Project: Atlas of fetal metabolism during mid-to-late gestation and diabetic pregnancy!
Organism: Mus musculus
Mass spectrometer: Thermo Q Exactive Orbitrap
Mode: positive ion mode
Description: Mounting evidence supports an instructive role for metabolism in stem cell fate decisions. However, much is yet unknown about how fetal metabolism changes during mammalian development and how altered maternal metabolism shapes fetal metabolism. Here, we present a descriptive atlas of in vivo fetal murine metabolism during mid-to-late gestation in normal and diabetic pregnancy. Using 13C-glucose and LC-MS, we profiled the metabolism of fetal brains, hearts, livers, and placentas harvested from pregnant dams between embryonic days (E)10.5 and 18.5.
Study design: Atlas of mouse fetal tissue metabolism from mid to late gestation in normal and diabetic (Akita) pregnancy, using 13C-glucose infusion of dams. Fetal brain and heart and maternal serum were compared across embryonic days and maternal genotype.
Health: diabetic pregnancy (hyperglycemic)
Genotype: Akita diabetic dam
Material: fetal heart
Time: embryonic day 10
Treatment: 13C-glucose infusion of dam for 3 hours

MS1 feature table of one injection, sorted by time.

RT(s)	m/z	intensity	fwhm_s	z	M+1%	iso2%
513	163.0605	1.8e4	20	-	-	-
513	417.0925	1.5e4	13	-	-	-
517	168.0296	1.2e5	59	1	10	-
517	315.0805	9.2e4	20	-	-	-
517	136.0974	5.8e4	23	-	-	-
517	342.0705	4.1e4	20	-	-	-
517	212.0795	3.5e4	46	-	-	-
517	325.1136	3.4e4	20	-	-	-
517	262.0397	2.7e4	20	-	-	-
517	347.0259	2.5e4	20	-	-	-
517	212.1182	2.3e4	60	-	-	-
517	445.1138	1.7e4	17	-	-	-
517	228.2329	1.6e4	432	-	-	-
517	233.0275	1.6e4	20	-	-	-
517	305.1464	1.6e4	17	-	-	-
517	325.1443	1.4e4	331	-	-	-
517	157.0977	1.3e4	246	-	-	-
517	319.1339	1.2e4	33	-	-	-
517	207.1250	1.0e4	153	-	-	-
520	325.0439	1.9e5	20	1	15	-
520	819.1270	1.6e5	17	1	31	-
520	445.0621	1.1e5	17	-	-	-
520	293.0987	1.1e5	16	-	-	-
520	395.1101	9.8e4	20	-	-	-
520	250.0928	6.9e4	20	-	-	-
520	213.0409	6.6e4	17	-	-	-
520	841.1082	4.5e4	13	-	-	-
520	483.0469	4.5e4	13	-	-	-
520	249.9996	3.8e4	20	-	-	-
520	536.0806	3.1e4	13	-	-	-
520	312.0029	2.8e4	20	-	-	-
520	652.0543	2.6e4	17	-	-	-
520	315.0596	2.5e4	13	-	-	-
520	210.0615	2.4e4	23	-	-	-
520	422.0370	2.4e4	14	-	-	-
520	317.0655	2.0e4	27	-	-	-
520	175.0831	1.9e4	17	-	-	-
520	171.1003	1.7e4	445	-	-	-
520	234.1092	1.7e4	20	-	-	-
520	227.2125	1.6e4	429	-	-	-
520	452.3230	1.5e4	198	-	-	-
520	141.1139	1.5e4	439	-	-	-
520	372.1912	1.3e4	20	-	-	-
520	89.0718	1.1e4	142	-	-	-
524	234.0257	3.0e5	23	-	-	-
524	625.1171	3.0e5	20	1	28	16
524	423.1319	2.9e5	17	1	13	-
524	428.0378	2.2e5	20	1	14	-
524	204.0873	1.9e5	17	1	9	13
524	191.0669	1.9e5	20	-	-	-
524	290.0211	1.6e5	17	-	-	-
524	212.0916	1.6e5	81	-	-	-
524	630.0731	1.2e5	23	1	25	-
524	216.0151	1.1e5	20	-	-	-
524	212.0875	9.8e4	57	-	-	-
524	171.0058	9.6e4	17	-	-	-
524	615.1562	9.3e4	20	1	22	-
524	195.0433	6.1e4	20	-	-	-
524	212.0101	5.8e4	20	-	-	-
524	212.0336	5.5e4	17	-	-	-
524	260.0537	5.0e4	17	-	-	-
524	380.1242	4.3e4	17	-	-	-
524	304.1031	4.2e4	17	-	-	-
524	212.1382	4.0e4	20	-	-	-
524	146.0275	4.0e4	23	-	-	-
524	614.1105	3.9e4	20	-	-	-
524	263.0879	3.8e4	20	-	-	-
524	212.0356	3.8e4	14	-	-	-
524	182.0667	3.1e4	14	-	-	-
524	237.9969	2.9e4	20	-	-	-
524	176.0672	2.7e4	20	-	-	-
524	300.0390	2.6e4	27	-	-	-
524	639.0751	2.4e4	14	-	-	-
524	138.0554	2.2e4	20	-	-	-
524	442.1867	2.2e4	14	-	-	-
524	404.0248	2.1e4	17	-	-	-
524	275.0397	2.0e4	14	-	-	-
524	450.0197	1.8e4	17	-	-	-
524	213.1603	1.6e4	445	-	-	-
524	241.0320	1.5e4	17	-	-	-
524	143.0401	1.4e4	39	-	-	-
524	199.1699	1.3e4	433	-	-	-
524	196.0813	1.1e4	133	-	-	-
524	342.2034	1.1e4	27	-	-	-
527	324.1297	1.0e5	17	1	17	-
527	90.0922	7.5e4	23	-	-	-
527	188.0325	5.9e4	17	-	-	-
527	212.1259	5.4e4	17	-	-	-
527	263.0087	4.7e4	17	-	-	-
527	223.0928	3.9e4	37	-	-	-
527	515.1493	3.3e4	17	-	-	-
527	323.1819	3.1e4	20	-	-	-
527	240.1430	3.1e4	442	-	-	-
527	280.0353	3.1e4	20	-	-	-
527	212.0754	3.0e4	53	-	-	-
527	277.1398	3.0e4	13	-	-	-
527	262.0692	2.8e4	17	-	-	-
527	169.0250	2.6e4	23	-	-	-
527	214.0152	2.3e4	20	-	-	-
527	272.0884	2.2e4	20	-	-	-
527	212.0674	2.0e4	27	-	-	-
527	255.0652	2.0e4	20	-	-	-
527	428.2436	1.8e4	13	-	-	-
527	646.0430	1.5e4	14	-	-	-
527	244.1185	1.1e4	88	-	-	-
527	143.1072	9.1e3	423	-	-	-
530	235.0931	3.0e5	20	1	9	-
530	353.0630	2.9e5	17	-	-	-
530	375.0449	7.2e4	17	-	-	-
530	749.1099	5.8e4	17	-	-	-
530	292.1147	1.7e4	17	-	-	-
530	297.1022	1.6e4	23	-	-	-
530	168.0695	1.1e4	153	-	-	-
534	234.0777	2.6e5	49	1	7	-
534	309.1663	1.3e5	17	1	20	-
534	185.9909	8.0e4	13	-	-	-
534	257.1542	7.8e4	40	-	-	-
534	232.1411	6.9e4	13	-	-	-
534	325.0932	6.7e4	17	-	-	-
534	422.1244	6.5e4	27	-	-	-
534	450.1288	6.0e4	23	1	14	-
534	141.9831	3.5e4	20	-	-	-
534	241.9863	3.3e4	13	-	-	-
534	204.1350	2.7e4	13	-	-	-
534	375.0969	2.5e4	13	-	-	-
534	142.0071	2.4e4	17	-	-	-
534	262.1515	1.8e4	17	-	-	-
534	103.0622	1.5e4	27	-	-	-
534	261.1216	1.4e4	17	-	-	-
534	316.1626	1.3e4	39	-	-	-
534	173.0927	1.2e4	394	-	-	-
537	305.0281	2.6e5	13	-	-	-
537	353.1150	2.6e5	17	1	10	-
537	276.1561	2.2e5	17	1	9	-
537	220.0043	1.5e5	17	-	-	-
537	295.1507	1.3e5	13	1	15	-
537	446.0477	1.1e5	13	-	-	-
537	205.0356	5.7e4	23	-	-	-
537	327.0097	5.3e4	17	-	-	-
537	382.1352	4.8e4	23	-	-	-
537	179.9828	4.1e4	20	-	-	-
537	494.1345	2.6e4	13	-	-	-
537	241.0497	2.1e4	20	-	-	-
537	143.0240	2.0e4	20	-	-	-
537	142.0198	1.8e4	20	-	-	-
537	541.1655	1.7e4	13	-	-	-
537	346.0419	1.5e4	30	-	-	-
537	245.0904	1.1e4	13	-	-	-
540	262.1040	2.5e5	20	1	10	-
540	268.1034	7.3e4	27	-	-	-
540	131.1184	7.2e4	23	-	-	-
540	296.0984	6.8e4	27	-	-	-
540	349.0552	6.0e4	20	1	23	-
540	203.0533	5.4e4	16	-	-	-
540	212.1057	5.0e4	61	-	-	-
540	283.9680	3.4e4	10	-	-	-
540	522.2044	2.6e4	30	-	-	-
540	190.1192	1.1e4	13	-	-	-
540	217.0826	9.5e3	61	-	-	-
540	117.0665	9.1e3	361	-	-	-
540	238.1806	8.0e3	409	-	-	-
543	502.9458	7.6e4	10	-	-	-
543	248.0771	7.5e4	17	-	-	-
543	379.9372	7.2e4	10	-	-	-
543	261.9859	7.2e4	13	-	-	-
543	221.0775	6.0e4	20	-	-	-
543	457.9266	4.3e4	13	-	-	-
543	359.9627	3.3e4	17	-	-	-
543	372.0465	3.0e4	13	-	-	-
543	224.0770	2.8e4	13	-	-	-
543	206.0673	2.6e4	162	-	-	-
543	392.1131	2.6e4	17	-	-	-
543	212.1403	2.5e4	20	-	-	-
543	160.1086	2.2e4	27	-	-	-
543	231.0272	2.2e4	23	-	-	-
543	278.0877	1.7e4	27	-	-	-
543	397.1462	1.1e4	24	-	-	-
543	171.1384	1.1e4	85	-	-	-
543	192.0508	1.1e4	20	-	-	-
543	117.0706	9.8e3	122	-	-	-
543	231.0618	9.3e3	17	-	-	-
547	459.9037	2.8e5	17	1	7	-
547	198.0979	2.5e5	17	1	7	-
547	184.0248	9.2e4	17	-	-	-
547	304.0799	5.9e4	20	-	-	-
547	212.1309	5.8e4	57	-	-	-
547	481.8858	5.8e4	14	-	-	-
547	557.8809	5.0e4	14	-	-	-
547	364.1012	3.9e4	17	-	-	-
547	248.0535	3.7e4	23	-	-	-
547	240.0037	3.4e4	10	-	-	-
547	142.0717	3.2e4	23	-	-	-
547	104.1032	2.8e4	14	-	-	-
547	210.0617	2.6e4	20	-	-	-
547	248.0879	2.6e4	20	-	-	-
547	443.9438	2.6e4	14	-	-	-
547	213.0164	2.5e4	17	-	-	-
547	655.8590	2.4e4	14	-	-	-
547	200.0197	2.2e4	17	-	-	-
547	293.0984	2.1e4	20	-	-	-
547	338.0771	2.0e4	13	-	-	-
547	97.0293	1.9e4	14	-	-	-
547	457.9418	1.5e4	14	-	-	-
547	253.0091	1.5e4	17	-	-	-
547	218.1253	1.5e4	20	-	-	-
547	211.0359	1.2e4	14	-	-	-
547	141.0915	9.8e3	406	-	-	-
550	98.9850	2.2e5	17	-	-	-
550	338.0866	1.3e5	33	1	12	-
550	324.0598	1.2e5	20	1	13	-
550	116.0114	1.0e5	20	-	-	-
550	335.0744	8.8e4	17	-	-	-
550	120.9668	7.1e4	24	-	-	-
550	104.1212	6.0e4	17	-	-	-
550	104.0969	5.8e4	17	-	-	-
550	697.2185	3.9e4	17	1	36	-
550	104.0930	3.0e4	24	-	-	-
550	349.1125	2.8e4	17	-	-	-
550	268.0492	2.3e4	17	-	-	-
550	402.0571	2.2e4	20	-	-	-
550	294.9386	2.2e4	13	-	-	-
550	337.1165	1.9e4	30	-	-	-
550	257.1502	1.6e4	13	-	-	-
550	573.8217	1.6e4	30	-	-	-
550	104.1154	1.6e4	23	-	-	-
550	239.9256	1.5e4	17	-	-	-
550	104.1136	1.4e4	20	-	-	-
550	714.1554	1.4e4	34	-	-	-
550	112.0513	1.3e4	24	-	-	-
550	193.1342	1.1e4	185	-	-	-
550	498.8785	1.1e4	13	-	-	-
550	194.0666	7.9e3	20	-	-	-
553	433.8881	2.9e5	24	1	5	-
553	531.8655	9.4e4	24	-	-	-
553	514.8388	8.9e4	24	-	-	-
553	400.9016	8.0e4	24	-	-	-
553	218.9436	7.3e4	27	-	-	-
553	140.0112	6.2e4	20	-	-	-
553	414.8979	4.2e4	24	-	-	-
553	629.8426	3.7e4	20	-	-	-
553	658.7435	2.7e4	20	-	-	-
553	653.7881	2.7e4	17	-	-	-
553	612.8154	2.5e4	17	-	-	-
553	207.0062	2.1e4	20	-	-	-
553	399.9050	1.9e4	17	-	-	-
553	392.9154	1.7e4	13	-	-	-
553	260.0537	1.7e4	20	-	-	-
553	148.0973	1.4e4	54	-	-	-
553	262.0932	1.3e4	27	-	-	-
553	727.8197	1.2e4	17	-	-	-
553	246.0372	1.2e4	24	-	-	-
553	417.9280	1.1e4	17	-	-	-
553	710.7924	1.1e4	13	-	-	-
553	173.9862	1.0e4	14	-	-	-
553	620.8011	9.4e3	13	-	-	-
553	557.8615	9.2e3	24	-	-	-
553	650.7635	7.4e3	14	-	-	-
553	248.1135	7.4e3	14	-	-	-
557	438.8434	2.0e5	27	1	5	-
557	414.8852	1.2e5	30	1	14	11
557	104.1188	7.8e4	14	-	-	-
557	104.1356	6.2e4	20	-	-	-
557	104.0792	6.0e4	17	-	-	-
557	654.7714	4.8e4	27	-	-	-
557	366.0818	4.1e4	27	-	-	-
557	626.8174	2.6e4	27	-	-	-
557	389.1324	2.3e4	17	-	-	-
557	454.8173	2.3e4	23	-	-	-
557	174.0403	2.0e4	23	-	-	-
557	109.0291	1.9e4	17	-	-	-
557	161.9932	1.6e4	23	-	-	-
557	732.7745	1.3e4	20	-	-	-
557	422.8833	1.3e4	20	-	-	-
557	512.8620	1.1e4	17	-	-	-
557	225.0167	1.1e4	20	-	-	-
557	638.8120	1.0e4	20	-	-	-
557	382.9600	8.8e3	14	-	-	-
560	447.0689	2.7e5	20	1	15	4
560	243.0271	1.2e5	27	1	14	9
560	336.8948	1.1e5	34	-	-	-
560	278.0642	9.7e4	27	-	-	-
560	353.9215	8.8e4	34	-	-	-
560	212.0601	5.1e4	14	-	-	-
560	528.8402	5.0e4	30	-	-	-
560	430.8628	4.9e4	37	-	-	-
560	205.0826	3.9e4	20	-	-	-
560	188.0324	3.6e4	17	-	-	-
560	536.8213	3.5e4	27	-	-	-
560	540.8353	2.2e4	30	-	-	-
560	634.7997	2.1e4	23	-	-	-
560	676.7537	2.0e4	27	-	-	-
560	480.9380	1.5e4	17	-	-	-
560	671.7988	1.3e4	23	-	-	-
560	171.0406	1.3e4	23	-	-	-
560	469.0513	1.2e4	17	-	-	-
560	367.1354	1.2e4	30	-	-	-
560	282.1012	9.5e3	44	-	-	-
560	215.1033	8.4e3	120	-	-	-
560	206.1032	6.8e3	99	-	-	-
560	183.1023	5.8e3	44	-	-	-
560	226.1080	5.8e3	30	-	-	-
564	261.0377	2.1e5	20	1	15	7
564	283.0196	9.7e4	24	-	-	-
564	171.0059	9.3e4	20	-	-	-
564	184.0360	5.0e4	17	-	-	-
564	436.8799	2.8e4	34	-	-	-
564	265.1125	2.7e4	41	-	-	-
564	460.8255	2.5e4	27	-	-	-
564	192.9880	2.2e4	17	-	-	-
564	205.1554	1.7e4	24	-	-	-
564	267.0576	1.6e4	17	-	-	-
564	578.7770	1.3e4	27	-	-	-
564	534.8588	1.2e4	23	-	-	-
564	229.0462	1.2e4	13	-	-	-
564	558.8031	1.1e4	23	-	-	-
564	562.8177	9.6e3	20	-	-	-
564	298.9937	9.4e3	13	-	-	-
564	285.0262	9.3e3	13	-	-	-
564	219.1345	9.1e3	13	-	-	-
564	415.2123	8.1e3	237	-	-	-
567	256.9285	9.2e4	41	-	-	-
567	358.8769	8.5e4	31	-	-	-
567	228.1237	2.6e4	159	-	-	-
567	273.9550	2.2e4	41	-	-	-
567	209.9935	2.1e4	17	-	-	-
567	264.0479	2.0e4	17	-	-	-
567	219.0061	1.5e4	17	-	-	-
567	237.0165	1.3e4	13	-	-	-
567	648.7998	1.1e4	27	-	-	-
567	404.1133	1.0e4	23	-	-	-
567	281.0743	8.6e3	17	-	-	-
567	286.0296	8.1e3	13	-	-	-
567	301.1704	8.1e3	20	-	-	-
570	337.1725	2.9e5	20	1	19	9
570	408.1082	2.0e5	17	1	19	5
570	273.0376	7.4e4	20	1	17	-
570	278.9105	7.3e4	34	-	-	-
570	338.9025	4.3e4	37	-	-	-
570	343.1928	3.5e4	20	-	-	-
570	291.0483	3.4e4	20	-	-	-
570	436.8670	3.3e4	34	-	-	-
570	313.0301	3.2e4	20	-	-	-
570	308.0753	2.5e4	20	-	-	-
570	411.1181	2.0e4	17	-	-	-
570	303.0482	2.0e4	30	-	-	-
570	554.8183	1.8e4	30	-	-	-
570	340.1826	1.7e4	17	-	-	-
570	256.8997	1.5e4	65	-	-	-
570	315.1867	1.5e4	24	-	-	-
570	684.2577	1.2e4	20	-	-	-
570	460.8684	1.1e4	41	-	-	-
570	234.0617	1.1e4	27	-	-	-
570	570.7961	1.0e4	30	-	-	-
570	456.8411	9.7e3	20	-	-	-
570	311.1727	9.6e3	20	-	-	-
570	550.8227	9.5e3	24	-	-	-
570	430.0902	8.9e3	13	-	-	-
570	332.8853	8.1e3	30	-	-	-
570	396.8620	8.0e3	20	-	-	-
570	374.8513	7.4e3	17	-	-	-
570	458.8621	7.2e3	24	-	-	-
570	394.1919	6.9e3	24	-	-	-
574	191.0669	1.2e5	20	-	-	-
574	353.1202	3.6e4	20	-	-	-
574	478.8366	2.7e4	31	-	-	-
574	373.9124	2.5e4	41	-	-	-
574	212.1123	1.5e4	55	-	-	-
574	213.0484	1.4e4	17	-	-	-
574	162.0402	1.1e4	13	-	-	-
574	452.8439	1.1e4	55	-	-	-
574	418.8439	7.9e3	13	-	-	-
577	584.0904	3.2e5	17	1	32	21
577	405.0105	1.3e5	17	1	17	8
577	226.0564	7.3e4	24	-	-	-
577	186.0168	5.2e4	20	-	-	-
577	212.0144	5.2e4	41	-	-	-
577	665.0410	4.9e4	20	1	27	-
577	587.1004	4.4e4	17	1	45	29
577	590.1104	3.1e4	20	-	-	-
577	231.0118	2.8e4	27	-	-	-
577	502.9876	2.6e4	20	-	-	-
577	357.9347	2.5e4	75	-	-	-
577	687.0236	2.0e4	17	-	-	-
577	376.0917	1.9e4	24	-	-	-
577	205.1191	1.9e4	24	-	-	-
577	567.0637	1.8e4	14	-	-	-
577	428.0806	1.3e4	14	-	-	-
577	278.0197	1.2e4	17	-	-	-
577	247.1296	1.1e4	21	-	-	-
577	207.9991	1.1e4	14	-	-	-
577	592.0554	1.1e4	14	-	-	-
577	99.0561	6.9e3	113	-	-	-
581	175.1448	2.4e5	24	1	9	-
581	422.0371	1.1e5	21	1	15	7
581	291.1307	1.0e5	17	1	17	-
581	240.9256	7.4e4	72	-	-	-
581	589.0461	7.1e4	17	1	30	-
581	117.1029	4.4e4	24	-	-	-
581	420.1082	2.6e4	21	-	-	-
581	273.1487	2.6e4	24	-	-	-
